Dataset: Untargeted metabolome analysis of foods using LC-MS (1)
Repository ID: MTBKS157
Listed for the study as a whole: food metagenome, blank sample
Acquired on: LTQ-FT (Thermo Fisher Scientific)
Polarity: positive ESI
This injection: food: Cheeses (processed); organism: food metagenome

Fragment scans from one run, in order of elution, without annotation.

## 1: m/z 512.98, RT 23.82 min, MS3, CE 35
• 501.6599 30
• 500.7892 26
• 497.9503 19
• 489.3936 13
• 464.1805 100
• 455.0490 31
• 422.6780 13
• 365.4272 21
• 245.2109 16
• 244.1406 63

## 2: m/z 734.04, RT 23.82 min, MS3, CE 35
• 725.3632 16
• 716.2955 3
• 693.5745 4
• 675.5100 3
• 669.9976 3
• 647.1989 100
• 639.1567 2
• 638.3939 13
• 565.6577 2
• 564.4052 3

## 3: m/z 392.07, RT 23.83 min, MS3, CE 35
• 385.0885 100
• 381.1216 12
• 380.4595 8
• 367.6527 14
• 363.9509 6
• 348.9119 7
• 341.4194 27
• 326.8769 4
• 320.1309 6
• 302.9869 4

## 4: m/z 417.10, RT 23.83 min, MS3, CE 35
• 407.6702 4
• 405.5454 4
• 404.9237 7
• 396.0548 9
• 392.0333 100
• 388.9959 6
• 373.8202 11
• 370.8642 7
• 337.0538 6
• 290.0291 7

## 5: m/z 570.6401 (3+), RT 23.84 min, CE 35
• 734.7287 43
• 734.0460 69
• 725.3532 18
• 693.4402 6
• 647.2134 44
• 522.2811 10
• 512.9318 100
• 509.5844 17
• 506.9509 8
• 244.2104 11

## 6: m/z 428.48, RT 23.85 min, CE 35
• 419.7065 18
• 417.1340 69
• 412.9451 14
• 396.2390 15
• 392.0098 100
• 385.0909 63
• 384.4484 9
• 379.8064 22
• 347.3579 7
• 336.9745 9

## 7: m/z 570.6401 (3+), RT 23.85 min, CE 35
• 735.1523 11
• 734.2711 87
• 725.7075 9
• 647.7758 21
• 647.0424 25
• 522.3056 10
• 513.0181 100
• 509.5967 17
• 507.1304 9
• 244.1746 10

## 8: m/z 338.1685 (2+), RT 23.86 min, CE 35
• 528.3672 100
• 399.3419 9
• 390.2872 1
• 329.1746 21
• 320.1611 5
• 286.1782 2
• 277.1145 1
• 259.0830 2
• 147.9517 16
• 130.0044 2

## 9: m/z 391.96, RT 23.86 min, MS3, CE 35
• 385.0079 100
• 377.0576 8
• 367.6839 10
• 348.3832 5
• 341.3560 10
• 338.1835 9
• 328.0443 2
• 301.8759 2
• 231.2802 3

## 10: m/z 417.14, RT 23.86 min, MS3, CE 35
• 407.5685 3
• 396.0257 4
• 393.0273 6
• 391.9298 100
• 385.6125 7
• 373.8385 7
• 367.7643 3
• 348.7095 4
• 338.0798 4
• 301.8795 6

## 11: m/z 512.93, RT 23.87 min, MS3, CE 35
• 502.1001 7
• 501.4850 14
• 500.7098 16
• 493.4694 8
• 464.1578 100
• 455.0980 10
• 436.3726 7
• 431.8383 24
• 365.4199 22
• 244.1594 27

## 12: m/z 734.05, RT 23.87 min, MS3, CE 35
• 725.2567 11
• 716.3365 5
• 693.5721 11
• 675.3972 4
• 657.1746 3
• 648.2833 3
• 647.2056 100
• 639.1627 4
• 638.1891 9
• 519.5006 4

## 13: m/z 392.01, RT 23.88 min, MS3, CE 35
• 384.9856 100
• 381.0743 3
• 380.4591 5
• 366.3643 3
• 347.3610 3
• 341.6176 10
• 327.6072 2
• 302.0430 3
• 292.6779 6
• 251.7455 2

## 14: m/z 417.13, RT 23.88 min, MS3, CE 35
• 408.5954 12
• 398.1777 6
• 396.8273 7
• 392.0728 100
• 373.5002 19
• 370.8488 14
• 367.7993 26
• 338.1471 6
• 337.1703 16
• 327.6148 9

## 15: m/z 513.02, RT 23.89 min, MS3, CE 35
• 501.4734 26
• 500.7336 12
• 498.0440 13
• 489.0595 17
• 464.2864 100
• 454.8873 17
• 436.5417 11
• 431.8428 11
• 365.4437 20
• 244.1635 64

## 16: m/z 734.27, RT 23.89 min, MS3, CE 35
• 725.6287 8
• 724.9174 8
• 716.5275 4
• 711.4099 3
• 693.5027 5
• 675.4354 4
• 648.3449 4
• 647.2593 100
• 638.3175 7
• 556.4994 2

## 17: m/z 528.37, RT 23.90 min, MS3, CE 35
• 511.4348 24
• 510.6149 3
• 500.4634 46
• 399.2639 100
• 382.3754 9
• 381.3761 10
• 371.2982 39
• 354.2073 3
• 286.1983 20
• 269.2321 7

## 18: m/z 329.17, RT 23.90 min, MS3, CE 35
• 321.6400 8
• 320.8365 10
• 320.1059 100
• 315.2510 20
• 311.2696 3
• 306.2081 18
• 286.1463 11
• 259.0828 37
• 241.1011 18
• 129.8512 5

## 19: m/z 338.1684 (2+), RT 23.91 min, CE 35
• 528.3657 100
• 399.3845 9
• 329.1541 16
• 320.1682 4
• 286.2946 1
• 277.1960 2
• 264.6724 1
• 259.0973 1
• 148.0270 17
• 130.0090 3

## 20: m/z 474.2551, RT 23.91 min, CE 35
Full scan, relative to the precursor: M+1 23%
• 457.2817 12
• 456.1851 81
• 439.3261 14
• 438.2806 10
• 342.1055 76
• 324.1183 25
• 297.1561 4
• 246.1974 100
• 229.0122 33
• 228.0740 5

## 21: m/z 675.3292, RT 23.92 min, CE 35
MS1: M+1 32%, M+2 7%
• 658.4567 100
• 657.6298 28
• 546.3919 37
• 529.4905 10
• 528.3922 60
• 511.4042 19
• 500.4433 8
• 399.3474 7
• 382.2299 5
• 269.1207 6

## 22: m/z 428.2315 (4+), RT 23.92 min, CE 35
• 569.1348 45
• 565.3883 55
• 528.0707 46
• 522.3486 40
• 489.9961 100
• 417.1327 48
• 392.0237 44
• 385.0032 24
• 380.7343 12
• 379.8836 13

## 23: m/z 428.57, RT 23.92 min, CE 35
• 419.6545 19
• 417.1404 86
• 412.8151 13
• 396.1704 7
• 392.0178 100
• 385.8552 11
• 384.9426 35
• 380.6999 19
• 379.7279 34
• 367.6606 10

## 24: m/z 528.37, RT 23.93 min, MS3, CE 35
• 511.4277 22
• 510.4228 4
• 500.3386 51
• 399.3591 100
• 382.3406 10
• 381.2982 11
• 371.3995 43
• 354.1938 3
• 286.2072 17
• 269.1344 5

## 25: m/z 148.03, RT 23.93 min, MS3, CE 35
• 129.9903 100
• 101.9734 18

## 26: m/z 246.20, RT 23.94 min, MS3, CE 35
• 229.1543 100
• 228.0800 12
• 217.9339 2
• 211.0722 2
• 132.9221 53

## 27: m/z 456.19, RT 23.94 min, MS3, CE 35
• 439.2172 28
• 438.3173 31
• 410.3415 2
• 355.4085 2
• 324.1237 25
• 246.1610 100
• 229.0720 12
• 226.0941 4
• 199.9361 2
• 132.9682 22

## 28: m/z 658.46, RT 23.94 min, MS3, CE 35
• 641.4086 5
• 640.4056 27
• 529.4612 39
• 511.3551 100
• 483.5034 11
• 400.3297 3
• 382.2294 23
• 354.1901 3
• 269.2431 18
• 241.1616 21

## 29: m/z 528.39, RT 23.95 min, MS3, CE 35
• 511.3312 22
• 510.4210 9
• 500.4495 23
• 399.3217 100
• 398.7134 8
• 382.3259 14
• 381.4243 12
• 371.3300 24
• 286.3229 15
• 269.1948 12

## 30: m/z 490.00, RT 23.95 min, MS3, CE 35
• 478.5830 10
• 477.7445 7
• 452.5920 6
• 447.4880 6
• 431.9636 100
• 427.1743 5
• 426.2536 36
• 388.5283 7
• 387.8767 25
• 338.3434 5

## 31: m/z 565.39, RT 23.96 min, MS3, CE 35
• 556.3605 8
• 554.2344 9
• 553.2698 12
• 539.0318 10
• 507.8666 33
• 507.1790 100
• 502.6868 12
• 501.6182 9
• 500.9131 23
• 497.8977 9

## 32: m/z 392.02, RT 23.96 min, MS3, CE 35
• 384.9801 100
• 383.1259 3
• 380.5273 21
• 367.7743 11
• 364.3111 3
• 341.3210 6
• 338.4521 16
• 327.8857 5
• 292.6854 6
• 254.2084 2

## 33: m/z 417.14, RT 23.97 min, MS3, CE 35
• 407.6556 16
• 402.4677 4
• 396.3371 7
• 392.7552 6
• 391.9394 100
• 385.3167 27
• 374.2946 3
• 370.6114 6
• 348.6116 5
• 279.1137 4

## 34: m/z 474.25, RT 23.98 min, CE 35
• 457.2391 12
• 456.1470 77
• 439.2329 12
• 438.1846 9
• 342.1611 70
• 324.1116 30
• 297.1829 4
• 246.1017 100
• 229.1477 31
• 228.2029 5

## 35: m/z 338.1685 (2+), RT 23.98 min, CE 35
• 528.3565 100
• 399.2373 9
• 329.2050 22
• 320.2696 4
• 277.1656 2
• 259.1812 2
• 147.9775 14
• 130.0464 3

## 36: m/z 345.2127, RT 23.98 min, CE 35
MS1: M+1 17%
• 328.2237 2
• 327.1388 2
• 246.1786 2
• 213.0056 100
• 185.1024 14
• 132.9511 17

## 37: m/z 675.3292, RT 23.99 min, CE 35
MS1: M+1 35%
• 658.4808 100
• 657.4019 26
• 546.4088 33
• 529.3525 12
• 528.3671 54
• 511.3409 18
• 500.4304 11
• 399.2918 10
• 382.2903 5
• 269.1575 6

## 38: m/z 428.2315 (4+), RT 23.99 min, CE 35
• 569.1482 33
• 565.3478 73
• 528.1230 70
• 522.1876 37
• 490.6012 23
• 489.8957 100
• 419.6235 20
• 417.2431 52
• 392.0501 68
• 385.0360 26

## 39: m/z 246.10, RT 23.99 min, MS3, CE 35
• 229.0866 100
• 228.0875 12
• 218.3637 2
• 211.0853 4
• 133.0191 40

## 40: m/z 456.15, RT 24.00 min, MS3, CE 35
• 439.1325 22
• 438.3075 27
• 324.2888 14
• 323.6858 9
• 295.8953 4
• 246.1695 100
• 228.9927 6
• 183.0618 3
• 156.1547 2
• 132.9892 14

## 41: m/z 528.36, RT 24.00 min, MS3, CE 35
• 511.2197 33
• 500.3539 35
• 483.2028 3
• 399.2943 100
• 382.2130 9
• 381.2990 8
• 371.3382 45
• 286.2692 29
• 269.0600 6
• 241.2477 4

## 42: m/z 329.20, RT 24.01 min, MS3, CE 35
• 323.0591 5
• 320.7540 15
• 320.0907 100
• 315.3112 11
• 297.4768 6
• 286.3973 13
• 285.4011 4
• 264.6118 9
• 259.1301 13
• 241.0616 13

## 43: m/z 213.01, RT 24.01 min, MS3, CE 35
• 185.1135 100

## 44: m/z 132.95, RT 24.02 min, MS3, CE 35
• 115.9867 7
• 114.8077 8
• 88.0146 3
• 86.9501 100

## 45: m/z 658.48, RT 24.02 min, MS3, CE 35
• 640.3847 11
• 530.5059 3
• 529.4023 39
• 512.2934 3
• 511.3810 100
• 483.4214 12
• 400.4890 3
• 382.2911 30
• 269.1141 16
• 241.1013 11

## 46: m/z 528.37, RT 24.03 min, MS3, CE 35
• 511.4324 18
• 500.4020 22
• 399.3433 100
• 382.3182 5
• 381.5135 7
• 371.2762 38
• 354.3907 4
• 286.2961 20
• 269.0797 15
• 241.0796 4

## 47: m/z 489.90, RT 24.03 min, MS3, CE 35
• 480.4701 6
• 478.0353 6
• 474.8772 8
• 456.4488 7
• 452.6062 9
• 432.9631 5
• 431.9294 100
• 426.2387 25
• 387.8294 12
• 338.3693 10

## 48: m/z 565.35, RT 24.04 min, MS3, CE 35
• 556.1799 18
• 553.1916 22
• 528.4100 15
• 521.9916 16
• 507.2623 100
• 501.6683 20
• 500.9318 38
• 498.3624 15
• 495.2546 18
• 465.8521 8

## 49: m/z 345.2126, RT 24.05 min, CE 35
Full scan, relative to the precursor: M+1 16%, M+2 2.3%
• 328.1903 1
• 327.1793 2
• 246.1061 2
• 213.0197 100
• 185.1156 13
• 132.9482 18

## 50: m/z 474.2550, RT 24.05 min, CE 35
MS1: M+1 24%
• 457.3297 10
• 456.2128 83
• 439.1846 14
• 438.1718 7
• 342.0748 79
• 324.1286 28
• 297.1894 4
• 246.1937 100
• 229.0436 32
• 227.9550 3

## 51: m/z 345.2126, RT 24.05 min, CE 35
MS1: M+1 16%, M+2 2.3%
• 328.2247 3
• 327.2287 1
• 313.3350 3
• 301.9599 1
• 214.0975 73
• 213.0059 100
• 186.0950 8
• 185.0546 15
• 133.9677 5
• 132.9256 24

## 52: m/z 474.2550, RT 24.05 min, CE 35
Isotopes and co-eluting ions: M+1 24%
• 457.2227 64
• 456.2060 82
• 439.2563 17
• 343.1332 41
• 342.0524 77
• 325.1431 13
• 324.0152 23
• 247.1848 34
• 246.1061 100
• 228.9500 40

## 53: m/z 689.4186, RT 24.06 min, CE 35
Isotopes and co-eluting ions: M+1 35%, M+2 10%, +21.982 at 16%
• 345.2484 100
• 212.9814 7

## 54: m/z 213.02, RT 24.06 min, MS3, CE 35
• 185.0477 100

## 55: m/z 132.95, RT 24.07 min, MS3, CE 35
• 115.8931 6
• 114.8800 5
• 98.1252 5
• 88.0485 4
• 86.8929 100

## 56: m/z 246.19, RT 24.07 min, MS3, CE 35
• 229.1027 100
• 228.2761 22
• 217.9618 1
• 132.9914 46
• 86.0827 1

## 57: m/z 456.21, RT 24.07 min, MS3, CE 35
• 439.2729 23
• 438.2870 34
• 428.1166 4
• 342.9807 4
• 324.1912 30
• 295.9313 4
• 246.1108 100
• 229.1382 18
• 228.1712 12
• 132.9820 10

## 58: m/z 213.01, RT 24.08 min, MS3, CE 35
• 185.0485 100

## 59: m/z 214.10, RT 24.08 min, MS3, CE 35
• 186.1519 100
• 185.2466 11

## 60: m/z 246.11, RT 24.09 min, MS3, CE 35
• 229.1627 100
• 228.2793 20
• 217.9814 2
• 211.0920 2
• 133.0390 42
• 132.4030 2
• 86.0812 1

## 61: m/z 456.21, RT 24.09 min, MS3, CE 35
• 439.3094 19
• 438.2179 31
• 428.1704 2
• 410.1316 2
• 343.0884 4
• 323.9853 26
• 246.1773 100
• 228.6167 14
• 217.5863 2
• 132.9500 10

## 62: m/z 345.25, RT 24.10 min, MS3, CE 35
• 327.0381 2
• 246.1994 2
• 213.0898 100
• 185.0939 14
• 133.0387 21

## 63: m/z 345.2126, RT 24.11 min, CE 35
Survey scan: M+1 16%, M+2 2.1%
• 328.2108 1
• 327.2168 2
• 246.1014 2
• 213.0027 100
• 185.0286 13
• 132.9692 18

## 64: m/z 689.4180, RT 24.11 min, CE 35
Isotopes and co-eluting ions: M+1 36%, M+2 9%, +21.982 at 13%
• 345.2212 100
• 213.1276 7

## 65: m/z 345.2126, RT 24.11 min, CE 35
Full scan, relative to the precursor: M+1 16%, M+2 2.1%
• 329.2232 1
• 328.2011 3
• 327.2401 1
• 246.1698 1
• 214.0041 55
• 213.0412 100
• 186.1366 8
• 185.0394 10
• 134.0502 4
• 132.9841 23

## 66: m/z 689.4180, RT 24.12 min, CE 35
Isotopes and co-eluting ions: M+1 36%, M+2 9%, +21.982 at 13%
• 680.3683 1
• 673.2473 2
• 672.3962 4
• 571.2419 1
• 544.3864 7
• 526.1940 1
• 516.4183 4
• 346.1639 21
• 345.1618 100
• 213.0027 8

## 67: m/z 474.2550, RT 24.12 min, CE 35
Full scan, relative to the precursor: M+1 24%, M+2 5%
• 457.1880 100
• 456.2234 44
• 439.2177 19
• 343.1147 72
• 342.1042 58
• 324.0898 21
• 247.0858 60
• 246.1022 96
• 230.1553 21
• 229.0470 25

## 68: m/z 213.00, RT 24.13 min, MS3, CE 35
• 185.0348 100

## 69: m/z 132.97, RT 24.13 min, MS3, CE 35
• 115.8287 10
• 115.0187 4
• 114.2770 2
• 97.9294 2
• 86.8716 100

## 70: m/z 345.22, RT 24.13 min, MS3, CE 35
• 327.2945 1
• 246.1716 2
• 213.0401 100
• 185.0968 12
• 132.9558 18

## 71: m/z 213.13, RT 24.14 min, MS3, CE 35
• 185.0665 100
• 142.2267 5

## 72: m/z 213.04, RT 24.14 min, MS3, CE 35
• 185.0957 100

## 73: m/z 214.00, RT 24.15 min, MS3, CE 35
• 186.1148 100
• 184.9464 11

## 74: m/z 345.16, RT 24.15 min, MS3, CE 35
• 328.0054 4
• 246.0835 2
• 212.9884 100
• 185.2374 8
• 133.0666 19

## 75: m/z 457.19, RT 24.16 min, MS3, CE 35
• 440.4956 12
• 439.2659 66
• 438.4928 19
• 393.1794 9
• 325.1642 13
• 324.0650 14
• 247.2041 50
• 246.0969 100
• 229.1033 20
• 132.9858 13

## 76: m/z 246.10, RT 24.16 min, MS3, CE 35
• 229.1549 100
• 227.9998 12
• 217.6892 2
• 211.0210 3
• 132.9772 50
• 85.9445 2

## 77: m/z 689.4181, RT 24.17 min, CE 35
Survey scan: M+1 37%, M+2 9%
• 345.1400 100
• 213.0702 7

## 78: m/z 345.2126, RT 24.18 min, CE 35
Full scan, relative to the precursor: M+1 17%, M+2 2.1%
• 329.3035 2
• 328.1902 4
• 327.2589 2
• 246.1088 1
• 214.0522 92
• 213.0189 100
• 186.0763 12
• 185.0600 15
• 134.0122 6
• 132.9595 26

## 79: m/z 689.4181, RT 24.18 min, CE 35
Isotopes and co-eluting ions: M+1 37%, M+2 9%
• 672.4690 4
• 544.5034 2
• 516.4028 3
• 499.3491 1
• 428.7625 1
• 346.2642 16
• 345.1899 100
• 323.3161 1
• 212.9652 8

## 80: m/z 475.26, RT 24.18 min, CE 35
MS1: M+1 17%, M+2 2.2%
• 457.2309 100
• 456.2303 42
• 440.1919 18
• 343.0995 61
• 342.1422 55
• 325.1693 21
• 324.1053 22
• 247.1199 45
• 246.1375 94
• 229.0438 20

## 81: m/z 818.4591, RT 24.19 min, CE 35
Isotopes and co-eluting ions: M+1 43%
• 804.7672 6
• 799.4116 13
• 712.2675 12
• 689.1097 10
• 688.3491 10
• 644.6098 5
• 572.5391 10
• 554.4997 6
• 474.2424 100
• 342.1604 14

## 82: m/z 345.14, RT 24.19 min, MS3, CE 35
• 328.0254 1
• 327.0794 2
• 246.0991 1
• 213.0210 100
• 185.0918 12
• 132.9380 20

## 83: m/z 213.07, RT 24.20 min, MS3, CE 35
• 185.1013 100

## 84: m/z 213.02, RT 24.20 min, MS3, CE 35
• 185.0409 100

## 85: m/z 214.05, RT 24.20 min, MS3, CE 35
• 186.0620 100
• 185.2166 12

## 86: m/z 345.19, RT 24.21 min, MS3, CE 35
• 328.3682 2
• 327.4883 3
• 282.2473 2
• 248.9544 1
• 213.0934 100
• 185.1436 11
• 132.9979 16

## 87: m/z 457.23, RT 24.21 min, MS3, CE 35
• 440.2433 24
• 439.2838 94
• 438.6781 26
• 433.5016 10
• 411.1917 17
• 325.0888 33
• 323.8903 19
• 297.2886 11
• 247.1380 44
• 246.1298 100

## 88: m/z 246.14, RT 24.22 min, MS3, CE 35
• 229.0913 100
• 228.0199 12
• 217.8402 3
• 211.0699 2
• 201.1570 1
• 183.2669 1
• 157.3768 2
• 132.9989 56

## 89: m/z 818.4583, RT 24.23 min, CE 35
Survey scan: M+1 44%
• 801.6528 4
• 800.3055 13
• 782.8503 9
• 764.5317 3
• 712.4334 4
• 666.1376 6
• 661.4518 3
• 644.3609 6
• 474.2338 100
• 456.2921 5

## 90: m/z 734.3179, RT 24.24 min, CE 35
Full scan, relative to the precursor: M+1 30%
• 716.2510 11
• 588.2925 100
• 570.2384 67
• 560.2813 10
• 552.2407 15
• 504.3387 8
• 475.1310 13
• 457.0587 15
• 358.1526 11
• 346.2135 5

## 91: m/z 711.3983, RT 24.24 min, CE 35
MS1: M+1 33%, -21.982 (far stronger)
• 367.2380 100
• 350.3242 9
• 278.3450 2

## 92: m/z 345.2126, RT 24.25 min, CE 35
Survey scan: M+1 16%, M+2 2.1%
• 329.2910 4
• 215.0208 78
• 214.0607 100
• 213.0107 72
• 187.0340 7
• 186.0633 10
• 185.0448 13
• 135.0241 8
• 133.9890 11
• 132.9471 21

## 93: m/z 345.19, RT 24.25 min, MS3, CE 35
• 327.2934 4
• 272.0418 1
• 245.9175 1
• 213.0804 100
• 185.2101 14
• 132.9743 26

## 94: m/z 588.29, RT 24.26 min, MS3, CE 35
• 570.3062 100
• 552.3580 19
• 542.3085 12
• 534.3015 20
• 457.1616 10
• 441.0674 11
• 429.0917 7
• 412.4991 7
• 358.1838 18
• 346.1462 31

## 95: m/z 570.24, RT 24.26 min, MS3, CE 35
• 552.2335 100
• 542.2159 9
• 534.3648 15
• 524.8205 6
• 457.1942 37
• 441.2595 8
• 439.1224 15
• 358.1610 15
• 346.2341 9
• 328.1798 8

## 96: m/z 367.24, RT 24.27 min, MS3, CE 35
• 350.2874 100
• 154.9301 6

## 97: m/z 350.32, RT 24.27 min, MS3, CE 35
• 332.3788 10
• 279.1941 42
• 278.2544 100
• 262.1165 7
• 234.2139 31
• 165.2583 3

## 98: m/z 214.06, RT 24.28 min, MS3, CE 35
• 186.0061 100
• 185.2964 15

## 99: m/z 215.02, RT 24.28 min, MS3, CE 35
• 187.1266 100
• 186.0376 20
• 184.9404 18

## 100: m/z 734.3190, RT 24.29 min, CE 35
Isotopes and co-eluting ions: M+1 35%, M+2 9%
• 716.3261 12
• 698.3892 8
• 588.2100 100
• 570.2745 64
• 560.3254 10
• 552.3008 17
• 504.2762 7
• 475.3755 14
• 457.2336 15
• 358.2133 10
